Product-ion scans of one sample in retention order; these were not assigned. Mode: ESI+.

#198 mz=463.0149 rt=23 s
mass_to_charge = [299.0610, 225.0430, 220.9727, 186.9962, 167.0554, 135.0029, 128.9538, 104.9927, 91.0580, 62.9827]
I = [131, 117, 76, 81, 134, 1000, 452, 97, 206, 97]

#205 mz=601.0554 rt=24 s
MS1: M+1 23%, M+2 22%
mass_to_charge = [497.6078, 465.7653, 295.0252, 274.7153, 231.0332, 191.0769, 191.0407, 145.8897, 128.9536, 69.9824]
I = [210, 205, 805, 181, 350, 575, 1000, 233, 878, 174]

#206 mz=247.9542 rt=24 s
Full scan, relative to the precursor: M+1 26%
mass_to_charge = [225.0434, 105.9962, 104.9929, 82.9456]
I = [287, 359, 638, 1000]

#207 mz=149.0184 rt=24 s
mass_to_charge = [92.1616, 83.2420, 82.4709, 75.9122, 62.9826, 60.7262]
I = [53, 39, 36, 39, 1000, 38]

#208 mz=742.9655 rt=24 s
mass_to_charge = [390.8722, 248.9041, 207.0554, 201.8216, 170.1993, 128.9539, 106.9953]
I = [476, 514, 487, 511, 454, 1000, 463]

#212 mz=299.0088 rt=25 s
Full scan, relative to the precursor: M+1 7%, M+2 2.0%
mass_to_charge = [135.0030, 128.9538, 104.9927, 62.9826]
I = [1000, 28, 35, 45]

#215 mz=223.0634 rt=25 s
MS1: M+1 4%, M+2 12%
mass_to_charge = [223.0637, 207.0324, 195.9164, 140.9035, 104.9929, 91.0580, 84.9752, 82.9456, 80.9485, 61.8850]
I = [916, 182, 32, 38, 225, 83, 36, 860, 1000, 32]

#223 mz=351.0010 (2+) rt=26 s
mass_to_charge = [268.9989, 186.9953, 128.9536, 104.9927]
I = [23, 453, 353, 1000]

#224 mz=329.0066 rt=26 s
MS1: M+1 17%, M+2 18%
mass_to_charge = [247.0041, 186.9949, 128.9538, 104.9927, 82.9455, 78.9562]
I = [171, 27, 220, 1000, 67, 34]

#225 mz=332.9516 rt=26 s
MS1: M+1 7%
mass_to_charge = [191.0408, 189.1072, 144.9279, 128.9536]
I = [39, 21, 51, 1000]

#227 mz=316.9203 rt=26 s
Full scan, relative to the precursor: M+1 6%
mass_to_charge = [234.9177, 154.9694, 148.1084, 128.9538, 89.9361, 80.9967, 77.9736]
I = [162, 78, 43, 1000, 37, 37, 34]

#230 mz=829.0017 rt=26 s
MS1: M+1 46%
mass_to_charge = [694.0510, 656.4304, 489.4805, 451.9297, 206.8067, 128.9539, 105.0327, 66.9685]
I = [914, 956, 971, 1000, 976, 884, 814, 708]

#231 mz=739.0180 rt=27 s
mass_to_charge = [289.7272, 267.7633, 188.0123, 186.9957, 160.0707, 128.9541]
I = [574, 632, 534, 838, 593, 1000]

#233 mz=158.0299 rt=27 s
mass_to_charge = [146.1253, 134.9966, 116.9862, 98.9763, 93.8602, 89.0673, 73.0589]
I = [542, 1000, 990, 592, 533, 526, 598]

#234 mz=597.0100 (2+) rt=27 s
mass_to_charge = [292.9592, 268.9984, 186.9954, 128.9537, 104.9927]
I = [36, 618, 1000, 246, 773]

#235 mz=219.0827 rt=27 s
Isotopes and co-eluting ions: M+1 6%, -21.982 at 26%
mass_to_charge = [219.0827, 177.0606, 159.0505, 134.9964, 116.9862, 86.9934, 78.9566, 78.9363, 62.9825]
I = [1000, 293, 546, 54, 76, 58, 62, 42, 121]

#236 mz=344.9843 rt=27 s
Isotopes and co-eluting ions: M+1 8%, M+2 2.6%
mass_to_charge = [265.0371, 262.9807, 128.9539, 104.9927, 80.9481, 62.9826]
I = [48, 220, 76, 1000, 54, 114]

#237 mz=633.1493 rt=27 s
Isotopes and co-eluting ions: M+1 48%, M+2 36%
mass_to_charge = [633.1479, 578.7196, 381.4262, 128.9534, 111.9051, 104.9926, 82.9814, 77.9097, 53.0128]
I = [943, 464, 419, 1000, 427, 488, 389, 462, 372]

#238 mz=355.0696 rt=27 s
mass_to_charge = [285.0099, 191.0770, 191.0407, 128.9533, 106.0615, 105.9484, 91.0580, 73.0478, 59.9574, 52.9096]
I = [366, 1000, 705, 262, 104, 99, 746, 94, 100, 80]

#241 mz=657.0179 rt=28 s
mass_to_charge = [331.0409, 268.9973, 247.0039, 227.7876, 186.9954, 163.8853, 138.0109, 128.9536, 104.9928]
I = [409, 471, 853, 407, 861, 323, 315, 755, 1000]

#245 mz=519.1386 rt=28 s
mass_to_charge = [437.1911, 299.0635, 276.2290, 187.0626, 167.0559, 128.9532, 110.0682, 68.1001, 62.0074]
I = [1000, 586, 382, 359, 525, 774, 379, 350, 349]

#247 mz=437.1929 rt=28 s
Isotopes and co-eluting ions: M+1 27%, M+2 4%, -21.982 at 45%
mass_to_charge = [437.1932, 303.1206]
I = [1000, 15]

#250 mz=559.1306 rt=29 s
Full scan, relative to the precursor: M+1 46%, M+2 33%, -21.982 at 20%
mass_to_charge = [559.1319, 376.7500, 226.9882, 186.9953, 169.9621, 161.1608, 144.9845, 122.0820, 104.9928, 62.9826]
I = [1000, 141, 358, 176, 116, 99, 164, 105, 167, 366]

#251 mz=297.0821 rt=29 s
mass_to_charge = [283.0304, 139.1681, 104.9929, 91.0576, 61.0403]
I = [1000, 131, 159, 133, 141]

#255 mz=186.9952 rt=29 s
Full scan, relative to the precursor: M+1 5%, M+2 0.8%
mass_to_charge = [104.9927]
I = [1000]

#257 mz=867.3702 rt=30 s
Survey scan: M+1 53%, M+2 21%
mass_to_charge = [584.1927, 495.5840, 453.1671, 405.3068, 309.1900, 292.9592, 215.9680, 197.0328, 128.9538, 127.8483]
I = [74, 62, 1000, 76, 63, 137, 60, 61, 178, 61]

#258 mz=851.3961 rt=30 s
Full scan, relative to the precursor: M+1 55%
mass_to_charge = [737.3738, 618.7454, 437.1932, 431.4010, 412.2222, 395.0704, 192.0447, 60.0713]
I = [63, 62, 1000, 54, 61, 50, 50, 42]

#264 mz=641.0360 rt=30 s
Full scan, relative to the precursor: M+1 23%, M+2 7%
mass_to_charge = [540.4714, 486.1646, 226.9877, 186.9954, 155.9226, 144.9852, 62.9826]
I = [460, 486, 1000, 631, 430, 488, 566]

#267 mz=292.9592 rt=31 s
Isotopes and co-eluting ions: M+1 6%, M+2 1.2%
mass_to_charge = [128.9537]
I = [1000]

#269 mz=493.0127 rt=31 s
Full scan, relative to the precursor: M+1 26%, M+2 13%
mass_to_charge = [431.7115, 247.0039, 246.9505, 186.9956, 128.9538, 124.8704, 104.9927, 104.8625, 88.0281]
I = [65, 642, 64, 263, 102, 65, 1000, 56, 68]

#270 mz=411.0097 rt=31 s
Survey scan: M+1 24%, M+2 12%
mass_to_charge = [309.7787, 309.7417, 247.0036, 186.9951, 128.9535, 104.9928, 91.0676, 82.9455, 76.0984]
I = [52, 46, 522, 79, 71, 1000, 37, 75, 42]

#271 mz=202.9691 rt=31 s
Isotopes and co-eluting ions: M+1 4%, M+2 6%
mass_to_charge = [179.0767, 161.0655, 145.9355, 137.9979, 137.0296, 120.9664, 119.0192, 101.0091, 71.0184, 62.9825]
I = [202, 217, 51, 61, 708, 143, 1000, 86, 49, 300]

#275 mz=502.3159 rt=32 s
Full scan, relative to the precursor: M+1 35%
mass_to_charge = [350.5520, 126.0804, 94.0786, 88.1128, 75.6712, 70.2407, 68.1241, 67.4554, 51.6616]
I = [204, 172, 159, 1000, 163, 151, 147, 142, 142]

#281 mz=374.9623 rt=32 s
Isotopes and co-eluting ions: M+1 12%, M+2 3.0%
mass_to_charge = [323.2831, 234.1584, 128.9537, 119.9993]
I = [70, 71, 1000, 63]

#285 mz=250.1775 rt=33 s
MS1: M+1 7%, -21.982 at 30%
mass_to_charge = [250.1782, 229.0011, 180.0725, 110.9809, 77.1081, 63.0174]
I = [1000, 364, 279, 256, 318, 245]

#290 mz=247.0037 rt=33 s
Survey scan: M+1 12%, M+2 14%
mass_to_charge = [104.9927, 82.9456]
I = [1000, 188]

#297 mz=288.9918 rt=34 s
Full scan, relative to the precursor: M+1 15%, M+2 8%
mass_to_charge = [221.9936, 141.0227, 106.9809, 104.9928, 64.9782]
I = [230, 223, 213, 1000, 979]

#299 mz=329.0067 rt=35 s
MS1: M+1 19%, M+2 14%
mass_to_charge = [247.0036, 104.9928]
I = [118, 1000]

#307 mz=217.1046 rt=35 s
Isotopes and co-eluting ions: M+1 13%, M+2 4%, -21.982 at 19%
mass_to_charge = [217.1049, 193.2073, 184.7758, 69.0500]
I = [1000, 79, 88, 81]

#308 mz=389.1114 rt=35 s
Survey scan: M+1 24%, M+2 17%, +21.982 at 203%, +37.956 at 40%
mass_to_charge = [377.2293, 318.3559, 247.0061, 240.7647, 104.9928, 101.8850, 96.9019]
I = [322, 314, 329, 317, 1000, 290, 317]

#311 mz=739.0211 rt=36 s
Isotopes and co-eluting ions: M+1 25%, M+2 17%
mass_to_charge = [329.0066, 283.7235, 247.0032, 228.2667, 115.1025, 104.9927, 85.0338]
I = [1000, 452, 905, 432, 529, 651, 419]

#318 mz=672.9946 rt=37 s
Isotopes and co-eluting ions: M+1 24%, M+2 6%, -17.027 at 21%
mass_to_charge = [578.5187, 350.3511, 344.9835, 262.9812, 228.0981, 171.2016, 151.0502, 104.9928, 73.0809]
I = [961, 880, 1000, 874, 716, 641, 752, 722, 702]

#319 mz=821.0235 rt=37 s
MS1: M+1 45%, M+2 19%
mass_to_charge = [495.9789, 201.9151, 59.0680, 57.0435]
I = [963, 1000, 719, 822]

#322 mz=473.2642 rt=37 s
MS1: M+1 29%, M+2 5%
mass_to_charge = [59.0613]
I = [1000]

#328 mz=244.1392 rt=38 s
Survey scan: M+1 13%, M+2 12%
mass_to_charge = [179.0765, 161.0659, 160.0456, 142.0350, 137.0296, 119.0192, 101.0091, 93.9791, 92.0479]
I = [654, 753, 258, 562, 716, 1000, 77, 30, 28]

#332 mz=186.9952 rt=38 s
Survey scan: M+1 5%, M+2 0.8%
mass_to_charge = [104.9927]
I = [1000]

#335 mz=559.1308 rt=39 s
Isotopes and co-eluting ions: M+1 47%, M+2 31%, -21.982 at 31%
mass_to_charge = [559.1343, 557.3102, 390.7422, 261.2432, 245.0501, 195.8628, 186.9943, 167.8605]
I = [1000, 208, 216, 214, 220, 217, 208, 221]

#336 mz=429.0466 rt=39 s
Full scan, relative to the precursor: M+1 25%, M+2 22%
mass_to_charge = [359.0254, 299.0439, 257.3212, 184.0721, 50.9244]
I = [1000, 856, 706, 684, 545]

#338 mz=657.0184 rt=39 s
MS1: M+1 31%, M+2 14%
mass_to_charge = [637.7665, 417.0219, 329.0073, 295.3467, 267.3199, 247.0043, 139.1776, 104.9927, 92.9493]
I = [404, 317, 382, 391, 405, 1000, 259, 845, 295]

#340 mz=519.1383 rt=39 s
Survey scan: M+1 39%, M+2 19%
mass_to_charge = [299.0637, 253.1755, 113.6713, 101.3447, 95.7945, 86.6805, 78.1356, 77.7760, 70.7661, 50.5208]
I = [1000, 860, 804, 714, 712, 732, 829, 901, 684, 631]

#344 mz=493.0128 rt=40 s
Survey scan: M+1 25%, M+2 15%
mass_to_charge = [329.0061, 247.0043, 186.9951, 154.9448, 104.9927, 96.1001, 93.9585, 53.9561]
I = [74, 709, 214, 65, 1000, 58, 59, 53]

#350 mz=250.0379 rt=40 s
mass_to_charge = [229.0030, 227.0213, 127.0893, 86.9599]
I = [859, 1000, 479, 459]

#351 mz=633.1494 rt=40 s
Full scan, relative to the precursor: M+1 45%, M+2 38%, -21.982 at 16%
mass_to_charge = [574.3986, 121.9682, 117.7378, 97.5447, 83.5708, 71.0656, 60.4011]
I = [1000, 939, 874, 981, 751, 962, 723]

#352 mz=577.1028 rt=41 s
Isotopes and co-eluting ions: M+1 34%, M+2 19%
mass_to_charge = [398.6980, 217.7739, 94.1090, 84.9581, 59.0913, 59.0551]
I = [933, 1000, 963, 943, 761, 700]

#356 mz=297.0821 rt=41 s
mass_to_charge = [283.0307, 263.6398, 95.9911, 80.3642, 68.1359]
I = [1000, 154, 135, 127, 143]

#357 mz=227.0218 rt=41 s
mass_to_charge = [227.0205, 181.0740, 163.0629, 162.0424, 144.9844, 144.0327, 139.0273, 121.0166, 81.1177, 62.9826]
I = [63, 183, 115, 232, 49, 359, 140, 155, 48, 1000]

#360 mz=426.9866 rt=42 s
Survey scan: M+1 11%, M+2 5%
mass_to_charge = [276.0340, 262.9814, 210.9121, 145.0042, 104.9927, 60.9713]
I = [252, 819, 224, 207, 1000, 212]

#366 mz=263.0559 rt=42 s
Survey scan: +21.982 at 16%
mass_to_charge = [263.0558, 216.1097, 203.1140, 179.0760, 161.0660, 137.0295, 119.0192, 104.9927, 52.0198]
I = [980, 82, 73, 514, 600, 361, 611, 1000, 62]

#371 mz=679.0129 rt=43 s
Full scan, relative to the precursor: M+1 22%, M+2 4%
mass_to_charge = [565.8165, 359.8251, 333.0524, 319.2746, 268.9982, 255.0157, 245.1611, 186.9952, 113.9384, 104.9934]
I = [346, 322, 380, 333, 1000, 401, 354, 837, 344, 564]

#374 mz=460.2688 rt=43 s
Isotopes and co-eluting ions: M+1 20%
mass_to_charge = [135.0803, 119.0860, 97.3592, 64.6489]
I = [606, 1000, 407, 331]

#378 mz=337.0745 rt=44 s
mass_to_charge = [337.0748, 280.0352, 250.2745, 176.0594, 139.0154, 51.9686]
I = [1000, 15, 12, 13, 12, 10]

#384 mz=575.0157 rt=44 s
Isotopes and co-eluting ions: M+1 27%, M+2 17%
mass_to_charge = [329.0097, 247.0040, 186.9962, 104.9928]
I = [274, 1000, 307, 908]

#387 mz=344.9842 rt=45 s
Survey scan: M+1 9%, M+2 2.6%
mass_to_charge = [288.3522, 262.9809, 261.0308, 198.0388, 104.9927, 72.9886]
I = [54, 241, 134, 43, 1000, 41]

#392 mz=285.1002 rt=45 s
mass_to_charge = [239.7496, 229.0196, 228.9996, 227.0405, 227.0212, 226.0443, 225.0620, 225.0427, 120.9665, 62.9825]
I = [36, 111, 44, 928, 185, 67, 414, 1000, 109, 39]

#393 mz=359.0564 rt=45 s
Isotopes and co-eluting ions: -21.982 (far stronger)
mass_to_charge = [359.0571, 311.3477, 301.0593, 299.0617, 281.0518, 201.9907, 137.0006, 116.8712, 62.9826]
I = [114, 57, 244, 1000, 101, 55, 246, 52, 182]

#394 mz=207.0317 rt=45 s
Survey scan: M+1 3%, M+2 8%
mass_to_charge = [161.0463, 160.0457, 143.0363, 64.9782]
I = [601, 410, 1000, 414]

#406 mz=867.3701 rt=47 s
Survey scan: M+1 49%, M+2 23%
mass_to_charge = [758.3561, 453.1651, 431.3615, 427.2517, 230.1545]
I = [438, 1000, 386, 406, 401]

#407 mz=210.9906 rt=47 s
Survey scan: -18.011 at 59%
mass_to_charge = [122.8881, 107.2461, 89.2732, 79.8611, 73.8832, 70.0300, 57.5173]
I = [845, 1000, 879, 858, 875, 841, 707]

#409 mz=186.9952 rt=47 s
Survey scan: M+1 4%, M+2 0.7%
mass_to_charge = [104.9927]
I = [1000]

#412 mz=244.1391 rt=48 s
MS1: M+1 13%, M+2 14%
mass_to_charge = [223.0346, 184.0816, 179.0764, 161.0659, 160.0455, 143.0559, 142.0350, 137.0295, 119.0192, 101.0092]
I = [30, 58, 772, 878, 236, 26, 594, 695, 1000, 111]

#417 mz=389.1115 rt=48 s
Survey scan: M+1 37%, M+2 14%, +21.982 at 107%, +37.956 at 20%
mass_to_charge = [296.9306, 120.8883, 104.9928, 55.8955]
I = [334, 341, 1000, 313]

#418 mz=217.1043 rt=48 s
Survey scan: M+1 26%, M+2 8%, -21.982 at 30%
mass_to_charge = [217.1044, 171.9758, 130.1485, 78.0009]
I = [1000, 162, 154, 117]

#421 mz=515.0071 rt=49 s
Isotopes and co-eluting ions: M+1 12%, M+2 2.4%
mass_to_charge = [268.9986, 186.9952, 176.5566, 132.4745, 120.5950, 104.9928, 92.8270, 67.2988, 63.8438, 62.8120]
I = [555, 1000, 128, 140, 115, 851, 123, 111, 112, 123]

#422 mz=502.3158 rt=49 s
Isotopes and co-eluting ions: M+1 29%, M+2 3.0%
mass_to_charge = [271.0583, 266.8942, 88.1126, 54.9312]
I = [92, 75, 1000, 65]

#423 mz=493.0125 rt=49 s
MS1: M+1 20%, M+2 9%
mass_to_charge = [467.0565, 329.0096, 275.8510, 247.0034, 186.9959, 104.9926, 58.9557]
I = [123, 143, 110, 611, 179, 1000, 83]

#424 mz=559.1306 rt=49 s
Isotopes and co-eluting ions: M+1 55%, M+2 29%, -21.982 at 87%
mass_to_charge = [559.1286, 319.3008, 144.9738, 135.8740]
I = [1000, 469, 410, 371]

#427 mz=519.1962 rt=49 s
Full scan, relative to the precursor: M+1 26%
mass_to_charge = [508.0318, 437.1932, 334.4161, 299.0601, 157.0909, 113.9472, 108.1180]
I = [330, 1000, 323, 518, 288, 337, 281]

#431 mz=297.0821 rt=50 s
mass_to_charge = [283.0301, 281.0508, 266.9984, 265.0201, 251.0040, 225.0435, 94.0681, 91.0580, 73.0476, 66.0176]
I = [1000, 272, 169, 45, 35, 136, 25, 248, 88, 29]

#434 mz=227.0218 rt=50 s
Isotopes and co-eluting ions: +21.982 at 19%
mass_to_charge = [227.0206, 206.1602, 181.0742, 163.0636, 162.0429, 144.0325, 139.0270, 121.0167, 104.9925, 62.9826]
I = [164, 101, 312, 326, 400, 880, 278, 499, 115, 1000]

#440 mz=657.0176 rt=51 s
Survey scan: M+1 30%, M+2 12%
mass_to_charge = [523.3459, 433.3388, 337.8501, 247.0025, 61.9539, 51.9495]
I = [880, 860, 1000, 781, 707, 782]

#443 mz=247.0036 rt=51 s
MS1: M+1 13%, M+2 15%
mass_to_charge = [215.4156, 195.5433, 124.0865, 104.9927]
I = [23, 22, 22, 1000]

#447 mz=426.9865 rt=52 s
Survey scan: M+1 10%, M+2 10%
mass_to_charge = [392.4166, 262.9818, 202.4316, 104.9928, 53.2748]
I = [391, 604, 383, 1000, 295]

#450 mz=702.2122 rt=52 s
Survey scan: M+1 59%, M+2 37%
mass_to_charge = [645.6841, 638.3559, 551.8016, 324.8366, 198.9402, 127.9663, 124.8413, 91.0582, 71.9476, 55.9114]
I = [1000, 826, 908, 737, 771, 762, 702, 978, 646, 596]

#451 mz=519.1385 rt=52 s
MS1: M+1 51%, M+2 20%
mass_to_charge = [437.1902, 299.0630, 155.9176, 51.9737]
I = [1000, 691, 622, 518]

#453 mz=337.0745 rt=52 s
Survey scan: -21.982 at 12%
mass_to_charge = [337.0749, 314.3474, 262.8282, 236.1504, 220.1236, 211.9809, 60.9471]
I = [1000, 30, 33, 28, 30, 33, 28]

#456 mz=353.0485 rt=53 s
mass_to_charge = [321.0190, 231.5582, 211.8042, 128.9535, 66.5303, 52.2415]
I = [222, 230, 234, 1000, 175, 163]

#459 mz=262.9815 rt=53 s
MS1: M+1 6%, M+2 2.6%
mass_to_charge = [179.0764, 179.0518, 161.0659, 161.0406, 137.0403, 137.0299, 119.0192, 104.9928, 98.1120]
I = [713, 115, 855, 155, 96, 489, 655, 1000, 91]

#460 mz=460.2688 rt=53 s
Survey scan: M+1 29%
mass_to_charge = [135.0811, 119.0858, 91.0012, 80.1135]
I = [240, 1000, 184, 156]

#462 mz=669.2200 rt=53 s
mass_to_charge = [535.8391, 532.9802, 474.5528, 59.0612, 58.9996]
I = [796, 830, 820, 1000, 571]

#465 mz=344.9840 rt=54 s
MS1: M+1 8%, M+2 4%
mass_to_charge = [312.0145, 262.9814, 261.0294, 104.9927, 83.0545, 65.0596]
I = [56, 286, 292, 1000, 64, 42]

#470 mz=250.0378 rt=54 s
mass_to_charge = [247.0116, 229.0023, 227.0211, 144.1662]
I = [620, 1000, 890, 508]

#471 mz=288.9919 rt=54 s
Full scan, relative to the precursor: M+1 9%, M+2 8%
mass_to_charge = [287.0525, 221.2026, 116.9569, 104.9927, 73.0957, 64.9783]
I = [273, 192, 196, 955, 192, 1000]

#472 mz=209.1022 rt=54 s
mass_to_charge = [191.0107, 186.2121, 167.0555, 149.0451, 149.0238, 135.0807]
I = [84, 88, 1000, 126, 165, 637]

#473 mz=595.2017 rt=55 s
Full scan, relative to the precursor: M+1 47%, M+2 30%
mass_to_charge = [561.2186, 455.5467, 181.1662, 64.0353, 59.0614]
I = [934, 1000, 907, 838, 821]

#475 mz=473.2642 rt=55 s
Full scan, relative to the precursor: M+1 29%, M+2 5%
mass_to_charge = [59.0613]
I = [1000]

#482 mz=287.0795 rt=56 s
mass_to_charge = [227.0215, 169.3809, 145.3605, 143.4745, 89.9828, 74.1542, 69.7043, 62.9825, 55.6396, 55.5563]
I = [861, 410, 402, 375, 402, 380, 353, 1000, 329, 411]

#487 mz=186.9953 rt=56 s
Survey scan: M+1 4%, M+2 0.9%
mass_to_charge = [104.9927]
I = [1000]

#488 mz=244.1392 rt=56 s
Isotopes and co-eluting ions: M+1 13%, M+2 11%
mass_to_charge = [184.0820, 179.0763, 161.0658, 161.0411, 160.0454, 143.0557, 142.0350, 137.0295, 119.0192, 101.0090]
I = [50, 773, 859, 37, 359, 30, 568, 645, 1000, 90]

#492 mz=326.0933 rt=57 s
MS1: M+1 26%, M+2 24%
mass_to_charge = [261.0305, 219.6052, 151.5812, 117.1218, 67.7480, 67.4140]
I = [1000, 191, 187, 202, 148, 143]

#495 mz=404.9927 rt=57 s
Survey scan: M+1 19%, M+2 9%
mass_to_charge = [382.2767, 217.9478, 132.0120, 125.0290, 104.9931]
I = [976, 1000, 975, 921, 966]

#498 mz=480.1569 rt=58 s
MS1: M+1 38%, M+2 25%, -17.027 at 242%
mass_to_charge = [359.0253, 97.0290, 91.0579, 51.9389]
I = [963, 615, 1000, 504]

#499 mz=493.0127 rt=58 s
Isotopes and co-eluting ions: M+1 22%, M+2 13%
mass_to_charge = [437.8196, 381.0959, 329.7494, 247.0036, 186.9959, 104.9928, 97.9748, 70.0311, 62.9406]
I = [211, 210, 237, 649, 322, 1000, 158, 151, 143]

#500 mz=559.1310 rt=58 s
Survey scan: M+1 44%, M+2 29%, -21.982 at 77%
mass_to_charge = [559.1294, 252.8466, 163.8695, 110.0356]
I = [1000, 417, 388, 487]

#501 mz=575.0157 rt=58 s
mass_to_charge = [345.2857, 247.0033, 232.7669, 156.1389, 145.0221, 120.8729, 104.9934, 67.0487]
I = [754, 1000, 590, 513, 506, 647, 844, 555]

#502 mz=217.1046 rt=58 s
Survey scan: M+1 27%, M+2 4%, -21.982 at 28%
mass_to_charge = [217.1044, 174.2808, 90.8868, 82.2300, 76.2070, 56.9874, 55.4461, 52.5884, 52.3645]
I = [1000, 134, 137, 127, 127, 133, 110, 107, 149]

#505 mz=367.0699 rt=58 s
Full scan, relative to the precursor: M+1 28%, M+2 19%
mass_to_charge = [356.2831, 278.1105, 172.1199, 102.9739, 76.8776]
I = [875, 938, 1000, 978, 835]

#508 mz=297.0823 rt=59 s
mass_to_charge = [283.0307, 281.0503, 266.9984, 225.0421, 91.0579, 53.9143]
I = [1000, 268, 144, 96, 248, 39]

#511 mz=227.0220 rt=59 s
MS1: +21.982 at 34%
mass_to_charge = [189.8795, 181.0741, 163.0635, 162.0430, 144.0321, 143.0360, 139.0269, 121.0169, 120.0207, 62.9826]
I = [112, 325, 452, 417, 1000, 116, 506, 617, 110, 901]

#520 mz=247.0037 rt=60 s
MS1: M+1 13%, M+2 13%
mass_to_charge = [104.9927, 102.1553, 72.5916]
I = [1000, 25, 23]

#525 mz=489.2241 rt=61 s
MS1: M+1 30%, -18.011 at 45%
mass_to_charge = [470.6932, 468.3780, 466.8945, 258.0261, 249.0101]
I = [817, 1000, 781, 884, 918]

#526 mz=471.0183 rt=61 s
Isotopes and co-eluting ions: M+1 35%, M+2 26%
mass_to_charge = [393.3721, 371.9540, 247.0024, 205.7807, 104.9928, 70.0138, 65.0823, 52.8994]
I = [395, 463, 514, 406, 1000, 381, 403, 267]

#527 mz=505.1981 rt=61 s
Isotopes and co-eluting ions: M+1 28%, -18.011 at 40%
mass_to_charge = [319.1657, 160.8365, 137.9019, 62.9835, 56.9180]
I = [932, 850, 1000, 709, 690]

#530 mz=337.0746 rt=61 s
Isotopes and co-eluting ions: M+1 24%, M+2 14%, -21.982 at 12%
mass_to_charge = [337.0746, 113.1357, 58.0233, 50.0561, 50.0520]
I = [1000, 35, 30, 26, 40]

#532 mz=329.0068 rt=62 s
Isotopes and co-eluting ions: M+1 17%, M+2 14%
mass_to_charge = [247.0036, 235.8511, 227.0214, 104.9928, 103.9236, 86.9516, 70.0222]
I = [169, 28, 53, 1000, 30, 23, 25]

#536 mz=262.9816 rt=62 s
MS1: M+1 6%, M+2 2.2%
mass_to_charge = [179.0762, 161.0659, 148.1115, 137.0296, 119.0192, 104.9927, 92.1252, 90.0015, 51.0730]
I = [656, 1000, 78, 448, 962, 616, 80, 63, 56]

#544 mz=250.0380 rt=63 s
mass_to_charge = [247.0136, 229.0014, 227.0408, 227.0212, 126.1440, 76.0327, 53.0410]
I = [452, 922, 584, 1000, 330, 294, 246]

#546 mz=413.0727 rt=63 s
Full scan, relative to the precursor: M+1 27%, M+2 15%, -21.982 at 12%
mass_to_charge = [413.0714, 305.7118, 278.0969, 272.7101, 104.9928, 89.0503, 60.9016]
I = [1000, 369, 298, 300, 472, 269, 263]

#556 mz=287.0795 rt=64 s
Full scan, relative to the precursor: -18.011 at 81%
mass_to_charge = [229.0004, 227.0412, 227.0213, 222.7779, 204.9960, 164.1473, 155.9240, 67.0188]
I = [275, 204, 1000, 168, 259, 197, 198, 176]

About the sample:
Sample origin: Homo sapiens
Instrument: Thermo Scientific Q Exactive Orbitrap
Clinical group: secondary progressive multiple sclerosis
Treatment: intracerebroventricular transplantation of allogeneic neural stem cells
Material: cerebrospinal fluid
Time: 6 months after transplantation
Method: lipidomics positive mode
Sample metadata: time group: FU6
Title: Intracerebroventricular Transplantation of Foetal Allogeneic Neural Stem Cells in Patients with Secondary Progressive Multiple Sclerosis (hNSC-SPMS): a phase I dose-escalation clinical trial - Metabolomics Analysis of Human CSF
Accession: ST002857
